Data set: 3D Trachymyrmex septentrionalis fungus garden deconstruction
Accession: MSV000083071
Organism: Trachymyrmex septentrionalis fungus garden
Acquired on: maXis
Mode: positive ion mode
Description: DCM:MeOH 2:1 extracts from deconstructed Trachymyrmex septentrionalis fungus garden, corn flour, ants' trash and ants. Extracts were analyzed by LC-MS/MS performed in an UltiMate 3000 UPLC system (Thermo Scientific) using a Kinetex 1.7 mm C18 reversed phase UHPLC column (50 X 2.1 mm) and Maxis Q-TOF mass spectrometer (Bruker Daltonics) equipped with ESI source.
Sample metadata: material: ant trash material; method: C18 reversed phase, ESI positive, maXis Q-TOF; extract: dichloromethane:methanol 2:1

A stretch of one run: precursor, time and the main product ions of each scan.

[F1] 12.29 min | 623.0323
216.9247, 4
269.9344, 6
289.9453, 6
290.9279, 4
292.9252, 5
309.9518, 5
329.9587, 5
331.9515, 13
333.9517, 6
351.9605, 12
353.9579, 4
393.9726, 20
395.9717, 4
413.9792, 13
415.9713, 13
455.9867, 27
457.9827, 7
475.9944, 21
477.9878, 39
478.9866, 7
540.0054, 90
541.0087, 8
558.0179, 37
559.0183, 6
620.7097, 5
623.0332, 100

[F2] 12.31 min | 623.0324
287.9498, 7
289.9469, 7
291.9383, 5
329.9621, 6
331.9544, 11
351.9597, 9
352.9415, 4
353.9569, 5
373.9629, 5
393.9701, 30
413.9773, 19
415.9722, 17
455.9885, 18
457.9816, 9
475.9944, 29
477.9884, 38
478.9927, 6
540.0058, 100
541.0110, 12
558.0154, 33
623.0298, 95

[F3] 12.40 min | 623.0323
204.9758, 4
289.9411, 6
290.9263, 5
331.9542, 16
351.9591, 8
353.9535, 4
393.9689, 21
395.9656, 4
413.9764, 15
415.9728, 13
455.9868, 18
457.9832, 6
475.9927, 24
477.9875, 38
478.9883, 4
540.0057, 100
541.0070, 12
558.0171, 30
623.0325, 80

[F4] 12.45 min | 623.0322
289.9439, 7
291.9395, 4
331.9537, 12
351.9592, 9
353.9569, 4
393.9708, 23
395.9635, 5
413.9769, 13
415.9726, 13
455.9868, 19
457.9840, 6
475.9939, 22
477.9892, 42
478.9882, 6
540.0054, 97
541.0078, 12
558.0170, 31
559.0197, 4
623.0323, 100

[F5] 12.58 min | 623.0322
125.9931, 5
269.9393, 4
287.9489, 4
289.9456, 8
329.9582, 5
331.9545, 12
351.9611, 10
353.9552, 5
373.9675, 5
393.9721, 23
395.9687, 4
413.9772, 17
415.9722, 13
455.9886, 21
457.9866, 6
475.9943, 23
477.9895, 40
478.9861, 5
540.0063, 100
541.0077, 12
558.0174, 35
623.0317, 95

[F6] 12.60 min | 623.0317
269.9378, 4
287.9478, 5
289.9433, 6
331.9552, 11
351.9602, 8
353.9576, 6
373.9644, 5
393.9710, 21
395.9650, 5
413.9767, 14
415.9720, 14
455.9865, 20
457.9829, 6
475.9940, 22
477.9891, 40
478.9878, 5
540.0061, 100
541.0081, 12
558.0169, 33
559.0208, 5
623.0312, 93

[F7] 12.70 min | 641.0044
139.0724, 4
209.8841, 4
238.9329, 5
245.0508, 5
250.9444, 10
308.6646, 6
479.9918, 5
518.0014, 6
520.0140, 4
538.0009, 4
540.0048, 4
542.7216, 4
582.0121, 6
582.0425, 8
583.0044, 5
602.0260, 100
603.0248, 16
604.0219, 6
622.0392, 9
637.9839, 7
641.0053, 9

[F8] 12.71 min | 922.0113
246.9592, 4
257.1476, 5
258.9369, 5
276.9016, 5
284.9336, 4
299.1572, 4
300.9175, 4
301.1435, 10
436.2469, 6
456.8655, 4
492.0656, 4
540.0102, 4
556.2050, 5
562.8674, 5
564.5919, 4
568.8007, 4
570.8743, 5
602.0200, 6
609.8843, 4
615.7499, 6
622.0244, 29
667.5993, 6
679.8492, 4
687.0568, 5
702.1646, 5
705.9741, 5
706.9659, 5
734.3061, 5
773.8350, 4
805.6353, 5
922.0106, 100

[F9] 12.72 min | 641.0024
338.2051, 5
540.0073, 5
582.0202, 11
602.0250, 100
603.0231, 16
604.0272, 4
617.9564, 4
622.0299, 10
641.0065, 15

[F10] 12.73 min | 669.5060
281.8823, 5
460.9465, 5
472.3426, 4
484.1213, 4
540.0013, 17
577.2158, 4
602.0191, 33
603.0283, 5
610.0305, 4
622.0264, 100
622.9918, 5
623.0365, 23
633.4962, 5
641.0007, 9
641.4915, 9
648.9599, 6
660.7723, 4

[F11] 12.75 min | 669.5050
257.8662, 4
266.9115, 5
316.1071, 5
331.9435, 6
343.1815, 7
519.9906, 7
540.0098, 22
541.0153, 9
582.0112, 6
601.9567, 5
602.0215, 76
603.0208, 8
621.9517, 12
622.0296, 100
623.0401, 32
624.0239, 5
641.0105, 12
641.4940, 10
648.9955, 6

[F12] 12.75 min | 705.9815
95.0148, 7
202.1031, 5
214.9217, 5
256.9290, 8
305.9799, 6
368.8923, 6
385.2190, 6
386.7435, 5
400.1215, 6
461.3762, 9
467.2308, 7
517.9843, 5
523.2136, 5
583.6851, 5
602.0256, 30
612.3899, 7
622.0452, 18
644.0146, 100
645.0115, 17
647.9391, 5
685.9905, 6
701.5249, 5
704.0009, 5
705.9899, 56

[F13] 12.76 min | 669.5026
186.1198, 4
277.9532, 4
477.9869, 8
519.9881, 4
538.0095, 6
540.0093, 31
545.4051, 6
562.0162, 7
563.7630, 4
574.2032, 5
582.0251, 9
602.0233, 60
603.0249, 15
622.0322, 100
623.0338, 30
640.9654, 5
641.0017, 10
642.0101, 4
649.4778, 7

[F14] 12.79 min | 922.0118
190.9143, 4
250.9566, 5
286.8882, 4
296.8440, 5
299.0580, 5
323.9041, 4
331.9741, 4
340.9369, 4
409.8680, 7
431.8515, 8
527.4451, 5
582.4203, 4
622.0241, 33
623.0311, 6
654.6775, 4
703.7130, 4
705.9913, 6
706.9879, 5
789.9810, 5
803.7039, 4
839.4520, 4
922.0068, 100

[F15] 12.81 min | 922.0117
190.9563, 5
222.8919, 4
252.8996, 5
276.9106, 4
301.1433, 5
303.1533, 6
309.9458, 4
323.9027, 4
368.8380, 4
488.3663, 4
538.6989, 6
550.8972, 7
622.0363, 11
623.0441, 6
705.9965, 4
711.9810, 4
746.6271, 4
765.4622, 4
922.0157, 100

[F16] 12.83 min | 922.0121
109.0430, 4
168.9439, 4
232.9238, 4
244.8734, 5
266.9044, 5
301.1412, 13
303.1547, 3
303.2240, 3
313.2034, 4
341.8924, 4
345.8470, 3
370.8768, 5
427.1554, 3
433.3644, 4
456.9898, 4
478.9955, 4
510.9879, 4
513.2087, 3
560.6552, 4
602.0035, 6
622.0297, 16
623.0325, 6
631.8049, 3
706.9780, 5
763.2977, 4
859.8931, 4
922.0198, 100

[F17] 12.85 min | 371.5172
100.9743, 44
136.9950, 28
138.9857, 32
155.0002, 38
207.9547, 28
243.9402, 31
244.9255, 26
246.9186, 41
247.9301, 100
249.9597, 33
265.9420, 50
288.9895, 29
297.9925, 37
313.9309, 26
329.9680, 26
331.9476, 40
353.9602, 53
355.9604, 30

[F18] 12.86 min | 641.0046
540.0083, 6
582.0218, 9
602.0227, 100
603.0264, 15
604.0139, 5
622.0336, 5
641.0125, 8

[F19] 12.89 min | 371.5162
157.0008, 54
247.9302, 36
268.9217, 40
271.9355, 60
289.9895, 60
300.9757, 100
320.9868, 34
333.1791, 49
347.1815, 36
354.9577, 44
355.9471, 43

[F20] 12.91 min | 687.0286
149.0110, 5
167.0593, 5
245.9384, 5
289.9474, 5
300.9946, 5
310.0347, 5
332.9534, 5
393.9678, 6
413.9779, 5
415.9782, 7
435.9778, 5
445.9247, 5
455.9902, 7
458.0005, 6
476.1566, 5
477.9959, 14
519.9548, 7
520.0200, 7
540.0048, 100
541.0001, 9
542.0087, 6
562.0224, 5
576.9668, 5
582.0240, 17
602.0212, 97
603.0331, 18
622.0285, 26
623.0389, 8
638.4888, 5
648.9852, 18
649.9992, 7
655.9622, 6
673.9484, 10
675.9212, 9
675.9621, 6
679.9761, 6

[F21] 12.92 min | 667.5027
105.9846, 5
110.0746, 6
124.0017, 5
229.9186, 5
250.9337, 6
289.9472, 5
302.9861, 5
309.9108, 4
316.9081, 4
326.8079, 4
398.9844, 8
413.8494, 4
415.9653, 8
441.2904, 5
455.9876, 10
457.9923, 7
468.8232, 4
477.9938, 5
480.9982, 4
482.0978, 4
485.7690, 5
499.9809, 7
518.0160, 10
519.9955, 6
538.0269, 6
539.9920, 16
562.0002, 5
563.9041, 4
582.0106, 12
602.0253, 51
619.9514, 4
622.0289, 100
623.0322, 29
639.9981, 5
640.9671, 4
657.9980, 6

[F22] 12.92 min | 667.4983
519.9957, 8
540.0164, 16
582.0104, 5
602.0245, 45
603.0251, 8
621.9560, 5
622.0261, 100
623.0280, 13
624.0275, 5
641.0067, 7
641.5059, 6
648.9917, 12

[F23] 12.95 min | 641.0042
538.0068, 5
540.0037, 8
602.0250, 100
603.0334, 11
622.0266, 4
641.0131, 6

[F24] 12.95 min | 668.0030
540.0019, 12
602.0250, 22
603.0253, 4
622.0319, 100
623.0297, 12
628.9784, 5
640.9932, 5
659.9667, 5

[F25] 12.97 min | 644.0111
186.9686, 5
229.9202, 4
248.9787, 4
274.9261, 4
331.9635, 5
332.9452, 9
412.9550, 4
415.9764, 5
417.9758, 4
455.9882, 10
457.9908, 5
518.0040, 11
519.0118, 5
538.0057, 8
540.0000, 11
562.0065, 8
582.0155, 11
597.9517, 5
601.9626, 4
602.0183, 100
603.0245, 21
604.0336, 7
617.9880, 5
637.9656, 17
639.9875, 8
644.0111, 71

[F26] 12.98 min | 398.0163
113.9652, 14
115.9629, 42
125.9917, 6
131.9772, 14
132.9738, 9
133.9710, 100
151.9821, 51
152.9763, 7
175.9816, 6
201.0054, 6
211.9066, 6
243.9038, 6
245.9388, 6
247.9315, 23
248.9253, 8
254.9304, 7
265.9543, 5
266.9286, 9
269.9345, 6
271.9342, 6
287.9502, 10
287.9794, 6
290.9301, 8
298.9793, 5
311.9404, 11
331.2131, 5
331.9541, 12
332.9922, 7
333.9481, 11
351.9601, 6
373.9762, 11
375.9564, 13
393.9773, 16
395.9343, 5
395.9682, 7

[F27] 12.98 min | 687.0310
149.0134, 6
167.0235, 5
268.9798, 5
269.9360, 4
298.9899, 4
370.9535, 8
393.9756, 7
415.9866, 6
457.9834, 7
477.9893, 7
478.9817, 11
499.9882, 5
500.9174, 5
518.0043, 9
520.0106, 11
539.9447, 6
540.0060, 79
541.0343, 5
558.0173, 4
562.0220, 8
582.0189, 24
602.0251, 100
603.0238, 7
622.0461, 7
623.0491, 5
638.4992, 5
638.9876, 12
644.0154, 5
648.9775, 31
655.9755, 4
668.6493, 5
674.9582, 6
675.9562, 15

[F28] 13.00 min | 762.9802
140.0750, 8
228.9821, 5
274.8855, 6
290.9088, 5
294.8676, 5
329.9684, 6
356.0355, 5
394.8833, 6
440.9831, 6
480.9828, 7
526.9164, 5
540.0041, 24
583.3455, 6
589.9260, 8
602.0240, 62
603.0413, 9
622.0298, 21
623.0023, 8
657.9489, 7
673.9685, 6
675.9461, 6
676.9744, 13
677.9604, 63
678.9499, 14
693.9707, 13
695.9756, 100
696.9935, 16
697.9777, 7
705.9632, 8
711.9677, 7
713.9929, 8
720.9681, 6
721.9548, 38
722.9600, 9
723.9751, 7
739.9634, 34

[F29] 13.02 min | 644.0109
310.9779, 5
352.9331, 7
373.9550, 4
391.9666, 6
393.9693, 4
394.9691, 6
455.9878, 12
470.1752, 5
518.0057, 10
538.0058, 4
540.0272, 10
541.9980, 5
562.0123, 6
582.0095, 11
602.0250, 100
603.0266, 20
604.0362, 6
617.9963, 6
637.9841, 8
638.9727, 4
639.9727, 7
640.0005, 7
640.9925, 5
644.0114, 67

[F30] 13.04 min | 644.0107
103.0105, 5
105.0063, 5
125.9928, 8
167.0896, 5
188.0064, 6
197.1170, 5
212.9159, 4
232.9905, 4
248.9793, 4
272.9602, 4
393.9671, 10
455.9973, 9
465.0965, 4
476.7205, 4
477.8716, 4
501.9936, 5
517.9935, 11
538.0032, 7
541.0020, 8
542.0137, 4
572.5438, 4
579.9327, 4
582.0093, 10
599.9647, 5
602.0209, 100
603.0151, 15
604.0359, 7
617.9641, 7
637.9783, 12
639.9686, 5
640.9817, 5
641.0222, 5
644.0105, 63
